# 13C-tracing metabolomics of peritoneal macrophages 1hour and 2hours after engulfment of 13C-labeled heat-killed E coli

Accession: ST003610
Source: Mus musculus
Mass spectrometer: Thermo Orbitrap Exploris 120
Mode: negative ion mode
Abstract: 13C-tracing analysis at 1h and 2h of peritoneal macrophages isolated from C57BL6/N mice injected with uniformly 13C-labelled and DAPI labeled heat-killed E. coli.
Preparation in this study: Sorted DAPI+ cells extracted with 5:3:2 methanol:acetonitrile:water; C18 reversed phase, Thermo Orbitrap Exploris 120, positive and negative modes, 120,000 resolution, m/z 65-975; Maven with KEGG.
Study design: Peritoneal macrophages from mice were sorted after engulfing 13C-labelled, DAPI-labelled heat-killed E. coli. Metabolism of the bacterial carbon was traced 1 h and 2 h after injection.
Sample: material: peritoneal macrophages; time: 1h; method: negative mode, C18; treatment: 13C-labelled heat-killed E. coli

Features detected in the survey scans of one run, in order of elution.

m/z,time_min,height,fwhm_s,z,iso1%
365.249,2.50,6.0e5,11,-,-
97.328,2.50,4.0e5,3,-,-
87.009,2.50,3.0e5,18,-,-
389.287,2.50,3.0e5,6,-,-
408.270,2.50,2.9e5,2,-,-
93.021,2.50,2.5e5,14,-,-
389.336,2.50,2.2e5,6,-,-
505.206,2.50,2.1e5,20,-,-
762.528,2.50,2.0e5,5,-,-
842.590,2.50,1.8e5,5,-,-
345.174,2.50,1.7e5,2,-,-
94.925,2.50,1.6e5,4,-,-
580.360,2.50,1.3e5,2,-,-
522.222,2.50,1.2e5,2,-,-
147.959,2.50,1.2e5,3,-,-
543.482,2.50,4.0e5,2,1,34
665.317,2.50,2.4e5,5,-,-
793.535,2.50,2.1e5,15,-,-
591.333,2.50,2.0e5,16,-,-
518.281,2.50,1.8e5,10,-,-
65.260,2.50,1.8e5,76,-,-
66.010,2.50,1.7e5,9,-,-
597.368,2.50,1.7e5,7,-,-
769.535,2.50,1.4e5,3,-,-
629.368,2.50,1.1e5,2,-,-
457.258,2.51,5.8e5,43,-,-
155.866,2.51,4.9e5,6,-,-
764.523,2.51,4.1e5,11,1,50
712.486,2.51,3.5e5,5,-,-
381.187,2.51,2.3e5,1,-,-
818.548,2.51,2.2e5,11,-,-
255.088,2.51,1.5e5,4,-,-
661.376,2.51,1.0e5,3,-,-
497.093,2.51,4.4e5,2,-,-
365.285,2.51,2.3e5,2,-,-
80.002,2.51,1.6e5,5,-,-
586.532,2.51,1.4e5,2,-,-
518.264,2.51,1.3e5,2,-,-
461.349,2.51,1.0e5,3,-,-
779.517,2.51,1.0e5,3,-,-
369.269,2.51,6.0e5,2,-,-
551.131,2.51,4.0e5,3,1,54
674.470,2.51,1.7e5,3,-,-
161.022,2.51,1.4e5,3,-,-
713.995,2.51,1.3e5,2,-,-
365.279,2.52,5.4e5,5,-,-
575.175,2.52,3.4e5,2,-,-
488.271,2.52,2.8e5,4,-,-
521.387,2.52,1.8e5,3,-,-
192.083,2.52,1.6e5,7,-,-
649.304,2.52,1.2e5,5,-,-
429.214,2.52,4.2e5,5,-,-
79.943,2.52,2.7e5,2,-,-
98.618,2.52,2.2e5,1,-,-
723.497,2.52,1.6e5,2,-,-
299.259,2.52,1.6e5,4,-,-
733.503,2.52,1.4e5,3,-,-
681.551,2.53,2.0e5,3,-,-
313.165,2.53,1.6e5,5,-,-
387.294,2.53,1.4e5,6,-,-
125.900,2.53,9.9e4,1,-,-
779.578,2.53,8.8e4,2,-,-
684.459,2.53,7.7e4,2,-,-
809.519,2.53,3.2e5,2,-,-
711.980,2.53,3.0e5,3,-,-
91.317,2.53,2.8e5,5,-,-
339.231,2.53,2.6e5,11,-,-
420.153,2.53,1.7e5,9,-,-
523.341,2.53,1.5e5,12,-,-
595.370,2.53,1.2e5,4,-,-
370.262,2.54,3.1e5,45,-,-
273.075,2.54,1.7e5,3,-,-
447.244,2.54,1.6e5,2,-,-
121.016,2.54,1.4e5,4,-,-
735.501,2.54,1.2e5,4,-,-
426.188,2.54,2.0e5,5,-,-
315.254,2.54,1.5e5,3,-,-
158.912,2.54,1.5e5,6,-,-
307.202,2.54,1.4e5,2,-,-
115.040,2.54,1.2e5,4,-,-
160.911,2.54,9.1e4,3,-,-
673.964,2.55,1.7e5,5,-,-
851.112,2.55,1.4e5,2,-,-
817.580,2.55,1.4e5,2,-,-
841.579,2.55,1.3e5,2,-,-
525.357,2.55,1.0e5,3,-,-
504.211,2.55,1.6e5,3,-,-
762.529,2.55,1.2e5,1,-,-
402.142,2.55,2.0e5,6,-,-
492.193,2.55,1.5e5,11,-,-
167.837,2.55,1.2e5,3,-,-
844.607,2.55,1.1e5,3,-,-
187.098,2.56,2.2e5,2,-,-
864.120,2.56,1.5e5,5,-,-
157.123,2.56,1.5e5,4,-,-
680.973,2.56,1.4e5,4,-,-
285.083,2.56,1.2e5,8,-,-
411.288,2.56,1.1e5,3,-,-
369.269,2.56,6.2e5,9,-,-
171.103,2.56,2.4e5,2,-,-
363.210,2.56,2.0e5,1,-,-
725.996,2.56,1.8e5,3,-,-
688.464,2.56,1.5e5,5,-,-
871.691,2.56,1.5e5,9,-,-
659.529,2.56,1.4e5,2,-,-
159.066,2.56,1.2e5,2,-,-
338.237,2.57,2.1e5,6,-,-
239.202,2.57,1.7e5,2,-,-
657.528,2.57,1.6e5,1,-,-
125.900,2.57,1.4e5,4,-,-
138.890,2.57,1.4e5,8,-,-
728.559,2.57,1.0e5,3,-,-
126.905,2.57,8.9e4,3,-,-
777.563,2.57,1.0e5,2,-,-
687.462,2.58,3.3e5,2,-,-
771.518,2.58,2.5e5,4,-,-
551.363,2.58,1.7e5,12,-,-
129.056,2.58,1.1e5,6,-,-
530.302,2.58,5.0e5,6,1,34
389.274,2.58,1.3e5,8,-,-
723.497,2.58,1.2e5,3,-,-
819.594,2.58,8.1e4,2,-,-
168.989,2.58,8.1e4,4,-,-
367.246,2.59,3.8e5,2,-,-
647.466,2.59,1.9e5,5,-,-
309.174,2.59,1.7e5,26,-,-
80.002,2.59,1.3e5,2,-,-
97.579,2.59,8.8e4,6,-,-
459.255,2.59,2.7e5,3,-,-
127.341,2.59,1.1e5,1,-,-
736.529,2.59,1.1e5,2,-,-
437.305,2.59,1.1e5,6,-,-
745.558,2.59,1.1e5,2,-,-
95.728,2.59,9.6e4,2,-,-
897.586,2.60,5.2e5,2,1,46
91.317,2.60,3.1e5,5,-,-
389.287,2.60,2.8e5,6,-,-
394.299,2.60,2.3e5,8,-,-
779.575,2.60,1.6e5,7,-,-
629.368,2.60,1.5e5,3,-,-
135.042,2.60,1.2e5,10,-,-
202.970,2.60,1.1e5,5,-,-
681.551,2.60,1.5e5,3,-,-
631.365,2.60,9.0e4,2,-,-
173.082,2.60,8.5e4,4,-,-
365.280,2.60,6.2e5,7,-,-
241.217,2.60,3.4e5,2,-,-
673.481,2.60,2.3e5,7,-,-
735.981,2.60,1.4e5,2,-,-
155.002,2.61,5.7e5,38,-,-
503.209,2.61,4.4e5,16,1,30
711.478,2.61,4.2e5,6,-,-
819.493,2.61,3.3e5,4,-,-
818.489,2.61,3.0e5,4,-,-
710.973,2.61,2.9e5,4,-,-
389.335,2.61,1.8e5,2,-,-
765.527,2.61,1.8e5,9,-,-
420.153,2.61,1.6e5,2,-,-
351.231,2.61,1.5e5,2,-,-
91.816,2.61,1.4e5,23,-,-
660.381,2.61,1.4e5,6,-,-
773.634,2.61,1.4e5,5,-,-
390.329,2.61,1.3e5,3,-,-
112.999,2.61,1.3e5,3,-,-
586.532,2.61,8.6e4,3,-,-
481.116,2.61,8.6e4,2,-,-
585.360,2.61,5.8e5,71,-,-
724.484,2.61,4.1e5,5,-,-
792.577,2.61,2.9e5,3,-,-
554.346,2.61,2.5e5,6,-,-
821.648,2.61,2.3e5,2,-,-
160.038,2.61,1.9e5,2,-,-
602.357,2.61,1.8e5,11,-,-
790.516,2.61,1.6e5,19,-,-
821.567,2.61,1.5e5,5,-,-
754.552,2.61,1.5e5,2,-,-
479.118,2.61,1.2e5,5,-,-
649.303,2.61,9.5e4,3,-,-
365.284,2.62,2.4e5,2,-,-
447.245,2.62,2.1e5,4,-,-
540.330,2.62,1.1e5,5,-,-
546.240,2.62,9.0e4,2,-,-
315.254,2.62,1.6e5,22,-,-
762.528,2.62,1.5e5,5,-,-
335.236,2.62,1.4e5,2,-,-
509.261,2.62,1.2e5,6,-,-
505.375,2.63,9.8e4,5,-,-
413.231,2.63,9.3e4,2,-,-
365.250,2.63,6.4e5,8,-,-
367.246,2.63,4.3e5,8,-,-
736.487,2.63,3.9e5,3,-,-
778.576,2.63,2.6e5,5,-,-
516.284,2.63,2.6e5,39,-,-
455.279,2.63,2.4e5,5,-,-
586.363,2.63,2.2e5,5,-,-
405.305,2.63,1.5e5,5,-,-
840.531,2.63,1.0e5,2,-,-
405.286,2.63,9.6e4,1,-,-
91.567,2.63,7.4e4,2,-,-
91.317,2.64,3.3e5,2,-,-
